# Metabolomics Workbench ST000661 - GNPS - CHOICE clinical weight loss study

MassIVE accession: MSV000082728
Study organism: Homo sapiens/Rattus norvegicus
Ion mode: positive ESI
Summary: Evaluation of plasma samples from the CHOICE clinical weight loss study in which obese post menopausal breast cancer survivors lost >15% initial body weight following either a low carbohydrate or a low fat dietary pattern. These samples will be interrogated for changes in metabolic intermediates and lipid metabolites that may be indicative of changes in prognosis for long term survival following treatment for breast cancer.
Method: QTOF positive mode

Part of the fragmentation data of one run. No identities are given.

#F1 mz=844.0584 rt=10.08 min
264.2693: 628; 265.2725: 286; 496.4470: 264; 547.4742: 999; 573.4919: 227; 575.5035: 269; 576.5097: 259; 587.5981: 413
599.5073: 722; 827.7104: 515

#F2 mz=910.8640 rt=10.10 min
262.2535: 195; 575.5031: 125; 597.4886: 151; 599.5035: 744; 601.5189: 295; 612.6089: 242; 613.5205: 607; 879.7440: 106
892.8508: 999; 893.7473: 652

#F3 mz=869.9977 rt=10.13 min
262.2524: 511; 263.2566: 246; 264.2691: 476; 265.2718: 227; 548.4763: 124; 573.4937: 115; 587.5987: 127; 612.6075: 360
613.6109: 999; 852.7157: 141

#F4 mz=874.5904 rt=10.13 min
574.4918: 210; 575.5012: 521; 576.5071: 999; 577.5095: 761; 599.5020: 189; 600.5065: 546; 601.5118: 513; 602.5223: 205
603.5249: 175; 857.7491: 383

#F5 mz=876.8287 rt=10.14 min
575.4977: 191; 576.5050: 537; 577.5091: 954; 578.5133: 999; 579.5161: 570; 601.5084: 407; 602.5135: 590; 603.5183: 512
604.5284: 219; 859.7579: 618

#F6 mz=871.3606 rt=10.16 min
571.4683: 100; 573.4882: 999; 574.4904: 159; 575.5040: 228; 597.4888: 165; 599.5034: 622; 600.5051: 83; 601.5192: 71
853.7274: 290; 854.7355: 103

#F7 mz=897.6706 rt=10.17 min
575.5032: 53; 576.5076: 85; 597.4887: 39; 598.4905: 80; 599.5045: 630; 600.5079: 999; 601.5189: 52; 602.5222: 86
862.7379: 47; 880.7488: 568

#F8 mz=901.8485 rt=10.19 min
599.5039: 104; 600.5074: 330; 601.5129: 724; 602.5197: 945; 603.5266: 999; 604.5298: 768; 866.7633: 56; 883.7687: 34
884.7714: 635; 898.9374: 40

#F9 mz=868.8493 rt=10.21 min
262.2538: 202; 264.2693: 20; 523.4718: 22; 547.4720: 33; 549.4864: 41; 573.4875: 27; 575.5022: 26; 601.5199: 36
612.6087: 200; 868.8494: 999

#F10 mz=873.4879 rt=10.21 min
573.4888: 219; 574.4910: 171; 575.5044: 999; 576.5076: 853; 599.5033: 551; 600.5073: 510; 601.5186: 204; 602.5221: 181
855.7429: 190; 856.7469: 353

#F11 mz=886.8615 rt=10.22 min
263.2379: 31; 587.5038: 454; 588.5079: 49; 589.5197: 999; 599.5043: 385; 601.5178: 464; 612.6093: 30; 851.7492: 31
868.8492: 139; 869.7576: 267

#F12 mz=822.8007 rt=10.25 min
521.4568: 57; 523.4732: 622; 524.4762: 93; 525.4796: 83; 548.4768: 103; 549.4883: 999; 551.5035: 216; 576.5084: 103
577.5193: 749; 605.5478: 60
